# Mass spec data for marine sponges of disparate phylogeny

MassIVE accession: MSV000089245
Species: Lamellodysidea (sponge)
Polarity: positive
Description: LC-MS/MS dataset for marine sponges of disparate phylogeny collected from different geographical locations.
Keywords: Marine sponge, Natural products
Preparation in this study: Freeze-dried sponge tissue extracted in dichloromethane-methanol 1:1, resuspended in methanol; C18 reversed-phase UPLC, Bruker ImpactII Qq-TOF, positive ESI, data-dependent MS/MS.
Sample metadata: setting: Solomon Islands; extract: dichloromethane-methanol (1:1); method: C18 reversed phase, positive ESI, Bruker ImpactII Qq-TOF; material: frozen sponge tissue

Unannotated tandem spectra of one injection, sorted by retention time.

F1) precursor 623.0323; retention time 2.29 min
{"mz_values": [623.032, 558.018, 540.006, 477.988, 475.993, 455.986, 413.977, 393.972, 351.960, 331.953], "intensity_values": [100, 32, 86, 49, 26, 25, 18, 32, 15, 18]}

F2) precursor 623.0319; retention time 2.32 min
{"mz_values": [623.032, 558.018, 540.005, 477.989, 475.994, 455.986, 415.973, 413.975, 393.972, 331.955], "intensity_values": [100, 31, 78, 37, 31, 27, 17, 19, 31, 17]}

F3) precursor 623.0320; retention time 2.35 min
{"mz_values": [623.034, 558.016, 540.007, 477.989, 475.994, 455.988, 413.978, 393.970, 351.960, 331.952], "intensity_values": [100, 35, 90, 50, 35, 25, 27, 31, 19, 21]}

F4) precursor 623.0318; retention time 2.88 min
{"mz_values": [623.032, 558.017, 540.007, 477.990, 475.994, 455.987, 415.971, 413.979, 393.970, 331.954], "intensity_values": [100, 38, 79, 38, 32, 26, 21, 22, 32, 20]}

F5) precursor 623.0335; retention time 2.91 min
{"mz_values": [623.034, 558.017, 540.007, 477.989, 475.993, 455.990, 415.973, 413.978, 393.971, 331.954], "intensity_values": [100, 32, 87, 35, 30, 19, 17, 21, 25, 15]}

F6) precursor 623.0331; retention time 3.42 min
{"mz_values": [623.032, 558.017, 540.006, 477.991, 475.993, 455.987, 415.971, 413.976, 393.970, 331.955], "intensity_values": [100, 33, 86, 49, 35, 31, 18, 20, 42, 16]}

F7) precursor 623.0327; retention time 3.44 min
{"mz_values": [623.033, 558.017, 540.007, 477.989, 475.995, 455.988, 415.973, 413.975, 393.970, 331.953], "intensity_values": [100, 33, 78, 43, 29, 22, 17, 18, 34, 18]}

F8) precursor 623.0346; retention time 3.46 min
{"mz_values": [623.032, 558.016, 540.007, 477.990, 475.994, 455.988, 413.976, 393.970, 351.960, 331.954], "intensity_values": [100, 27, 71, 33, 24, 21, 15, 29, 15, 15]}

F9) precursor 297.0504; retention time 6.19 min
{"mz_values": [297.050, 230.189, 211.029, 92.050, 86.097], "intensity_values": [100, 4, 12, 5, 5]}

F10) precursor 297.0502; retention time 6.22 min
{"mz_values": [297.050, 230.190, 211.030, 132.080, 130.065, 106.065, 92.050, 86.097], "intensity_values": [100, 7, 12, 6, 6, 6, 6, 7]}

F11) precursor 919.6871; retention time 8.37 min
{"mz_values": [452.345, 451.341, 434.334, 433.331, 421.331, 415.320, 403.320, 397.310, 389.305, 385.309], "intensity_values": [28, 100, 12, 38, 8, 16, 15, 9, 10, 7]}

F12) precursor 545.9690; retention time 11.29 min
{"mz_values": [545.969, 543.971, 191.973, 189.976, 187.979, 152.002, 144.066, 143.064, 112.022, 86.006], "intensity_values": [36, 15, 7, 43, 50, 12, 7, 100, 85, 37]}

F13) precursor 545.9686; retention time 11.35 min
{"mz_values": [545.968, 543.971, 191.974, 189.976, 187.979, 152.003, 144.066, 143.063, 112.022, 86.006], "intensity_values": [34, 17, 7, 43, 51, 11, 7, 100, 85, 37]}

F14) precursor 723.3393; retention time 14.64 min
{"mz_values": [723.340, 423.188, 323.136, 245.095, 184.073], "intensity_values": [100, 5, 5, 5, 11]}

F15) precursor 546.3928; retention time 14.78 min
{"mz_values": [546.391, 532.278, 531.273, 397.200, 374.380, 263.127, 135.080, 133.064, 120.089, 119.085], "intensity_values": [29, 10, 30, 8, 8, 10, 5, 14, 8, 100]}

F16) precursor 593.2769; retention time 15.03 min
{"mz_values": [593.275, 590.419, 534.258, 533.254, 449.397, 435.386, 168.078], "intensity_values": [100, 6, 7, 22, 8, 5, 6]}

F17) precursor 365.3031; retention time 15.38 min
{"mz_values": [365.302, 363.304, 230.189, 159.116, 157.101], "intensity_values": [100, 93, 9, 18, 41]}

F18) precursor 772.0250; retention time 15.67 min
{"mz_values": [772.025, 770.051, 769.551, 341.305, 185.076, 184.073, 168.078, 89.059], "intensity_values": [7, 4, 4, 9, 5, 100, 18, 5]}

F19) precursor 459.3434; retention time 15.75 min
{"mz_values": [459.344, 191.179], "intensity_values": [100, 6]}

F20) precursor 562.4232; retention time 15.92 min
{"mz_values": [562.423, 547.271, 545.255, 537.287, 536.243, 515.244, 503.244, 477.264, 477.228, 476.253], "intensity_values": [100, 87, 42, 40, 34, 44, 45, 50, 33, 42]}

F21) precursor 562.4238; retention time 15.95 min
{"mz_values": [562.422, 547.269, 537.285, 515.244, 504.252, 503.244, 477.265, 476.256, 173.021], "intensity_values": [100, 49, 23, 26, 26, 28, 23, 26, 19]}

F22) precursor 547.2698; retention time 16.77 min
{"mz_values": [547.269, 519.276, 517.256, 516.251, 504.249, 487.247, 476.218, 475.212, 473.196, 376.394], "intensity_values": [100, 4, 4, 6, 6, 4, 6, 5, 5, 4]}

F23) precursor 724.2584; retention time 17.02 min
{"mz_values": [724.259, 686.234, 685.231, 684.236, 683.232, 669.202, 668.206, 667.201, 627.170, 184.073], "intensity_values": [22, 14, 43, 37, 100, 5, 4, 14, 4, 7]}

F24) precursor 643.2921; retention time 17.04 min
{"mz_values": [643.292, 503.445], "intensity_values": [100, 6]}

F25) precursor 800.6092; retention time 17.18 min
{"mz_values": [800.606, 798.634, 185.076, 184.073, 168.078, 132.102, 125.000, 104.107, 86.097], "intensity_values": [33, 6, 8, 100, 3, 8, 3, 25, 3]}

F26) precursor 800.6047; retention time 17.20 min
{"mz_values": [800.606, 798.636, 797.627, 185.076, 184.073, 178.106, 132.102, 105.111, 104.107, 86.097], "intensity_values": [64, 6, 4, 6, 100, 4, 21, 4, 58, 4]}

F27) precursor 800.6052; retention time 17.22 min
{"mz_values": [800.605, 798.635, 797.621, 399.326, 185.076, 184.073, 132.102, 104.107, 86.097], "intensity_values": [49, 6, 4, 4, 7, 100, 13, 42, 5]}

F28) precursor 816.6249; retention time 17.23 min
{"mz_values": [816.622, 798.601, 479.313, 185.076, 184.073, 132.102, 125.000, 104.107, 86.097], "intensity_values": [14, 3, 2, 6, 100, 3, 2, 12, 3]}

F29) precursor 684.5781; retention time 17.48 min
{"mz_values": [684.578, 474.378, 184.073], "intensity_values": [100, 4, 13]}

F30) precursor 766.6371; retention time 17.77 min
{"mz_values": [766.634, 764.581, 368.339, 367.335, 355.248, 337.237, 255.210, 185.075, 184.072, 111.116], "intensity_values": [11, 8, 5, 15, 15, 7, 10, 6, 100, 11]}
